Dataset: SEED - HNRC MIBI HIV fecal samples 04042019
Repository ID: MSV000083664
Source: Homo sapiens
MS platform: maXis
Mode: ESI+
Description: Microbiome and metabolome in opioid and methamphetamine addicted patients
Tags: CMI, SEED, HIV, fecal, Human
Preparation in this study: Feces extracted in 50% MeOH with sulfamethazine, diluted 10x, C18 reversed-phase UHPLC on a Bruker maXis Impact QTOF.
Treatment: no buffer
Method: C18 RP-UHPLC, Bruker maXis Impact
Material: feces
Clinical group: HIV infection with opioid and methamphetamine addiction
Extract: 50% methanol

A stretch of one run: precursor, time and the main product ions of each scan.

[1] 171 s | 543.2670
70.065 15
72.080 4
110.071 45
166.059 5
182.082 5
195.088 12
237.134 4
279.133 100
280.138 17
281.139 4
294.158 4
306.120 6
318.194 4
324.131 8
336.204 23
337.206 6
393.226 6
439.158 23
440.163 6
482.201 5
510.197 13
522.270 5

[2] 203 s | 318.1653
86.094 83
233.067 79
241.100 100
242.098 88

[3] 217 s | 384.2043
89.059 39
111.040 9
129.103 13
133.084 16
177.110 26
233.067 15
259.084 9
260.124 15
384.204 100

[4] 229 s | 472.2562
89.059 7
131.069 1
133.085 7
134.088 1
144.076 3
166.090 1
177.112 5
199.092 1
221.138 1
331.174 1
345.176 1
375.197 1
469.248 5
469.751 3
470.251 2
472.256 100

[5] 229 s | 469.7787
89.059 73
102.067 14
124.079 6
131.070 5
133.085 100
144.076 23
146.093 4
166.089 13
177.111 51
178.116 6
188.103 6
221.137 21
233.071 6
240.113 5
277.096 5
285.161 7
343.162 8
344.171 35
345.175 7
435.219 6
447.234 4
468.247 6

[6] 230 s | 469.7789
86.097 3
89.059 25
102.067 3
129.101 3
131.069 2
133.085 26
144.076 8
156.077 2
166.088 3
177.111 16
221.139 4
240.111 2
261.131 3
271.146 7
285.159 19
286.163 3
321.123 2
343.165 15
344.172 100
345.176 23
447.233 3
468.244 5

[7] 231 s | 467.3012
73.028 5
80.051 2
86.098 2
89.059 15
102.067 7
120.081 3
124.080 4
133.085 15
177.110 7
180.105 2
225.138 2
271.145 4
285.161 17
286.163 4
343.164 19
344.173 100
345.177 13

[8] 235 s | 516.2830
89.059 5
133.085 7
144.077 3
166.090 2
177.112 4
188.103 1
221.138 1
513.273 3
513.774 2
514.271 1
516.282 100

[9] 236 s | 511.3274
89.060 79
90.063 7
102.067 7
110.071 5
120.081 8
122.066 5
124.080 7
129.101 11
131.071 5
133.085 100
134.088 7
144.076 43
155.099 10
166.089 18
175.096 6
177.112 63
178.117 8
196.087 6
221.139 14
229.152 6
265.164 6
375.197 5

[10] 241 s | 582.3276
89.060 5
90.064 1
133.086 6
134.091 1
144.078 4
166.092 2
177.113 4
188.105 1
210.117 1
221.139 1
579.319 2
579.820 1
580.320 1
582.327 100

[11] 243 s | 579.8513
73.030 8
80.056 11
87.045 9
89.060 73
90.064 4
102.068 35
115.076 4
117.092 3
120.078 3
124.081 25
129.102 4
131.072 9
133.087 100
134.089 8
144.079 19
146.094 9
155.100 12
166.091 8
175.098 3
177.113 34
178.115 3
221.139 11

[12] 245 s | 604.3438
89.061 5
120.081 1
133.087 9
134.089 1
144.078 5
166.092 2
167.095 1
177.114 6
178.116 1
188.105 1
221.142 1
375.210 1
419.226 1
569.319 1
601.333 2
601.836 2
602.337 1
604.344 100

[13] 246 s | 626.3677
89.062 5
122.067 1
133.090 8
144.081 6
166.095 4
177.117 4
188.109 2
221.145 1
343.174 2
381.123 1
399.138 1
400.142 1
481.274 1
506.212 3
541.025 2
622.050 1
623.050 18
623.356 2
623.856 1
624.052 4
624.359 1
626.368 100

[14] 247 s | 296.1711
106.069 8
110.063 50
120.084 9
124.079 100
125.085 55
136.079 42
164.075 40
180.106 12
197.115 9
210.119 10
211.129 47
212.136 14
225.145 18
226.148 12
239.163 17
269.135 15
270.138 12
271.152 20
283.152 12
284.160 11
285.168 72
286.175 15

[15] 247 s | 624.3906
133.090 4
393.983 3
456.001 2
476.007 2
478.005 5
540.022 12
558.034 4
622.047 100

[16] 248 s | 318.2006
91.057 25
92.060 3
99.022 3
100.078 11
115.058 2
117.073 14
120.085 4
127.054 44
128.061 5
129.073 16
131.089 19
132.092 3
140.057 100
141.060 8
142.052 4
143.089 6
157.106 13
171.100 25
197.098 13
214.125 35
215.127 3
271.153 5

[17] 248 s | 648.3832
89.062 4
120.083 1
131.075 1
133.089 9
144.081 6
166.096 4
177.117 6
188.108 2
210.124 1
221.145 2
265.173 1
419.238 1
611.343 1
645.371 3
645.871 2
646.375 1
648.382 100

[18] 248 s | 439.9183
89.062 35
133.091 51
144.082 28
166.096 10
177.118 26
178.119 9
189.047 14
196.092 11
207.098 39
208.101 15
221.144 13
233.078 23
235.102 10
277.107 21
303.125 9
435.235 9
437.248 13
437.913 45
438.247 50
439.919 100

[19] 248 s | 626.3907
80.057 4
87.046 3
89.062 9
102.070 3
110.073 2
124.083 3
129.106 4
131.073 3
133.090 21
136.079 2
177.117 8
331.969 2
394.979 2
479.010 3
506.214 3
540.026 3
541.028 9
542.026 3
559.038 3
622.050 5
623.052 100
624.055 22

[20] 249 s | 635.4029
89.062 15
100.078 4
124.085 3
127.053 6
131.090 3
133.089 18
144.082 4
171.098 4
177.117 8
197.098 10
214.126 15
221.145 4
361.205 18
362.204 4
387.142 3
447.291 7
448.274 100
449.277 33
450.279 5
465.301 92
466.304 30
467.308 4

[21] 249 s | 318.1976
70.996 3
91.056 31
99.021 6
100.077 12
117.072 16
118.076 3
120.082 3
127.053 50
128.057 5
129.072 15
131.088 18
138.040 4
140.055 100
141.059 9
142.053 3
143.089 6
157.104 14
171.098 25
197.096 12
214.123 31
215.125 3
271.151 5

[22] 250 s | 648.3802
73.027 2
80.054 4
86.099 3
89.061 19
102.069 5
124.083 5
129.104 3
133.089 25
134.094 4
136.077 2
144.080 3
146.098 3
155.103 4
166.094 7
177.116 17
188.107 2
199.131 2
221.146 3
301.161 3
645.377 5
646.379 2
648.376 100

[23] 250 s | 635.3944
86.098 3
89.060 5
100.078 4
127.053 9
129.105 3
131.089 3
133.089 7
171.098 4
177.115 5
197.095 8
213.165 3
214.125 13
361.199 16
362.203 4
447.288 5
448.269 100
449.273 31
450.274 5
465.296 91
466.302 34
467.304 4
635.393 7

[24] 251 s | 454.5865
73.027 21
80.056 19
89.061 100
124.081 46
129.105 31
133.087 76
142.943 21
144.078 61
145.019 21
146.095 28
177.113 47
188.105 17
189.037 22
207.058 27
207.094 17
221.139 19
233.071 34
277.098 25
391.199 17
441.050 20
449.232 17
452.920 47

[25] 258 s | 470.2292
180.102 4
345.144 100
346.148 21
347.153 3

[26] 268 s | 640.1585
110.071 6
344.048 23
345.050 6
346.042 7
360.043 17
362.041 11
364.052 6
378.051 8
446.119 100
447.118 24
448.113 38
449.125 12
464.125 61
465.132 35
466.126 26
467.125 6
479.236 5
622.144 7
623.162 4
640.162 40

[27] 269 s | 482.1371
214.049 47
215.056 23
233.069 9
301.130 81
302.134 14
319.141 25
320.148 10
342.077 28
360.044 48
360.087 8
361.056 8
362.042 8
378.055 41
379.055 8
380.049 13
396.062 25
428.146 11
464.126 100
465.130 43
466.124 58
467.127 9
482.138 80

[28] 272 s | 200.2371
116.143 19
200.237 100

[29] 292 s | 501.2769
91.056 7
127.049 25
129.064 6
140.051 25
171.094 37
197.091 8
214.117 27
288.159 11
331.189 100
331.691 37
358.215 10
361.181 5
448.259 28
449.260 8

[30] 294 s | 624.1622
344.047 3
430.122 7
448.132 5
475.992 2
477.988 5
540.005 10
558.015 3
622.028 100

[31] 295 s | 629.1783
89.059 15
102.068 5
129.104 6
131.071 4
133.085 20
146.091 5
177.112 7
221.137 7
344.048 7
346.045 56
347.052 10
364.056 22
430.126 7
431.122 10
432.118 100
433.120 37
448.126 6
450.130 84
451.132 22
608.143 6
626.169 34
627.173 14

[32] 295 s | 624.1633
393.969 2
430.119 4
448.134 3
455.988 2
475.996 2
477.989 4
540.005 11
558.016 4
622.028 100

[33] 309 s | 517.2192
142.937 100
144.934 5
344.047 13
362.058 4
397.268 9
398.273 3
419.249 4
430.120 10
448.129 8
517.213 4

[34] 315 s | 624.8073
98.005 6
140.052 2
171.094 4
304.141 4
393.971 3
448.258 3
455.987 2
465.285 3
475.992 2
477.988 4
509.274 4
540.004 10
558.017 4
622.028 100
623.030 16

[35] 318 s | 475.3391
120.081 6
165.093 5
239.148 5
357.276 5
395.221 5
413.233 10
431.252 6
473.301 5
475.338 100

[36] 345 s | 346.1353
136.921 100
154.932 33
172.942 13
190.951 4
305.110 3
323.117 4
341.128 4

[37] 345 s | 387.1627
136.921 100
138.919 2
154.931 34
156.929 3
172.942 13
190.954 4
192.881 6
225.153 3
261.176 4
272.836 2
290.845 2
305.108 28
306.114 7
323.120 20
324.125 2
326.873 2
341.129 16
342.133 3
359.140 4

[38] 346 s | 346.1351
136.921 100
154.932 38
164.925 2
172.942 12
190.952 6
225.153 4
241.147 3
261.178 2
305.111 7
323.120 6
341.127 4

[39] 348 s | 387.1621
136.921 100
138.917 6
154.932 41
156.928 2
172.942 15
190.955 5
192.880 5
225.150 4
243.164 2
290.849 2
305.108 31
306.113 3
308.857 2
323.119 18
324.123 3
341.130 18
342.129 3
359.143 2

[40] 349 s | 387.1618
136.921 100
138.919 4
154.932 42
172.942 20
190.952 3
192.879 5
210.891 2
225.149 2
228.900 4
243.162 3
272.837 4
290.845 3
305.108 26
306.111 3
308.852 3
323.120 19
324.121 3
341.130 17
342.135 3
359.139 2

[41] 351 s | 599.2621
142.939 22
144.934 2
311.126 100
312.128 17
313.126 10
595.785 2
596.281 2
599.266 6

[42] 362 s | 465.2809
299.258 6
344.045 7
360.045 11
362.043 9
378.053 8
397.314 9
419.211 7
446.118 15
447.120 6
448.117 5
463.261 4
465.282 100

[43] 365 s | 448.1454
143.010 4
214.056 2
344.058 100
345.062 21
346.056 31
347.059 5
362.070 32
363.073 7
364.067 10
430.134 50
431.137 14
432.132 18
433.135 3
448.145 22

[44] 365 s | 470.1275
89.062 1
121.067 1
124.085 1
133.088 2
144.079 1
177.119 1
340.059 1
344.061 1
356.023 1
374.039 1
384.053 9
385.056 2
386.053 2
426.138 9
427.139 2
428.130 2
434.271 1
470.128 100

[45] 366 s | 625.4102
393.983 2
413.991 2
476.008 1
478.004 3
540.023 8
558.033 3
622.047 66
623.050 15
625.411 100

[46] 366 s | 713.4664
713.466 100

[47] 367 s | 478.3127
89.065 7
133.094 8
144.085 2
147.089 5
173.106 2
177.122 3
191.119 3
199.106 2
243.135 2
261.146 3
305.176 5
333.190 1
349.204 4
393.233 5
421.246 2
437.262 5
451.259 3
465.275 3
475.303 5
475.803 4
476.308 1
478.311 100

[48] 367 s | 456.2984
89.064 11
102.074 2
133.094 13
147.088 12
173.107 4
177.122 4
191.118 5
233.084 2
259.222 3
261.145 5
277.114 3
305.175 7
349.204 6
377.216 2
393.235 8
407.231 3
421.245 5
437.261 6
451.258 7
453.287 8
453.790 7
456.297 100

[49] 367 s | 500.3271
89.065 7
133.094 9
144.086 2
147.089 5
173.106 1
177.122 4
191.118 2
199.106 1
261.147 1
305.176 3
349.205 4
393.234 4
437.262 5
451.258 2
465.275 2
481.292 5
482.295 1
495.286 3
497.318 5
497.819 3
498.321 1
500.327 100

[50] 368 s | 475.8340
87.049 15
89.065 79
102.073 12
124.087 12
133.094 100
147.089 61
173.106 17
177.123 31
191.118 30
233.085 11
259.222 13
261.146 14
277.113 10
305.175 26
349.204 25
377.215 13
393.235 34
407.228 14
421.247 13
437.262 45
451.257 16
465.274 15

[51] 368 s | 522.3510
87.050 1
89.066 7
102.075 2
124.089 1
133.095 10
144.087 2
147.091 4
166.102 1
177.125 5
191.120 2
259.225 2
305.180 2
349.209 3
393.240 2
437.269 4
481.297 5
482.301 1
495.294 2
519.340 4
519.842 3
520.342 1
522.348 100

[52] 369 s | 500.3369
89.066 9
102.075 2
124.089 2
133.096 12
144.088 2
147.091 6
173.108 2
177.126 5
191.120 3
233.087 2
305.180 3
349.210 4
393.239 3
437.269 5
451.264 2
481.298 6
482.304 2
495.294 3
497.324 5
497.826 3
498.330 2
500.333 100

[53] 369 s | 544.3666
89.066 6
102.075 2
124.089 1
133.095 9
144.088 2
147.091 2
166.102 2
177.125 4
221.154 1
305.180 1
349.210 2
393.238 3
437.269 3
481.298 4
495.295 2
525.328 5
526.331 1
539.324 2
541.354 4
541.855 2
542.356 1
544.363 100

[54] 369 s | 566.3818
89.066 5
102.075 1
124.090 1
133.095 9
144.087 2
147.091 2
166.102 2
177.125 4
221.155 1
259.225 1
349.211 1
393.239 2
437.268 3
481.298 4
495.295 1
525.328 4
526.332 1
539.324 2
563.369 3
563.870 2
564.370 1
566.378 100

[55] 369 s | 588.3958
89.066 5
124.090 1
133.096 9
144.088 3
147.091 1
166.102 2
177.125 4
188.117 1
221.155 1
349.210 1
393.239 2
437.269 3
481.298 3
525.328 4
526.330 1
539.324 2
569.358 4
583.353 2
585.382 3
585.887 2
586.387 1
588.392 100

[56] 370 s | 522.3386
89.064 7
102.073 1
133.093 9
144.084 2
147.088 3
166.099 1
177.121 4
191.117 2
199.104 1
259.217 1
305.172 2
349.202 2
393.229 3
437.257 4
451.251 1
481.287 5
482.290 1
495.283 2
519.327 4
519.828 3
520.330 1
522.336 100

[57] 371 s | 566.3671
89.064 5
124.087 1
133.092 7
144.084 2
147.087 1
166.099 2
177.121 4
188.113 1
294.219 2
305.171 1
349.200 1
393.230 2
437.259 2
481.288 3
495.283 1
525.317 3
526.316 1
539.308 2
563.357 2
563.856 2
564.364 1
566.365 100

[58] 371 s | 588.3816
89.064 5
102.072 1
133.093 8
144.084 3
147.088 2
166.098 2
177.121 4
188.113 2
221.150 1
316.202 5
393.230 2
437.258 2
481.286 2
495.282 1
525.319 3
539.310 1
569.344 4
570.346 1
583.341 2
585.370 3
585.871 2
588.379 100

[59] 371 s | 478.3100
89.063 9
133.093 10
147.086 7
165.099 3
171.073 3
177.121 2
191.116 2
199.106 2
261.143 4
305.171 3
331.188 2
349.200 2
377.216 2
393.229 4
407.221 3
421.238 3
437.257 7
451.254 3
465.275 2
475.302 3
475.804 4
478.306 100

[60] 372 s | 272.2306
67.056 3
71.087 4
81.072 9
83.087 2
85.103 5
90.057 100
91.062 3
95.088 23
109.104 10
123.121 2
183.180 2

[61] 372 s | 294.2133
112.025 5
112.040 14
223.144 7
223.169 5
226.261 8
241.154 6
266.188 21
267.190 10
276.199 6
284.193 5
285.201 14
288.192 6
294.213 100

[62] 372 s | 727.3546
89.061 1
133.089 3
165.097 1
177.117 1
209.123 1
233.195 1
277.224 2
607.404 1
625.412 2
626.416 1
627.420 3
727.355 100

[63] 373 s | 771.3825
133.090 1
177.118 1
233.198 1
277.226 1
501.368 1
651.432 1
669.440 2
670.442 2
671.445 4
672.447 1
771.382 100
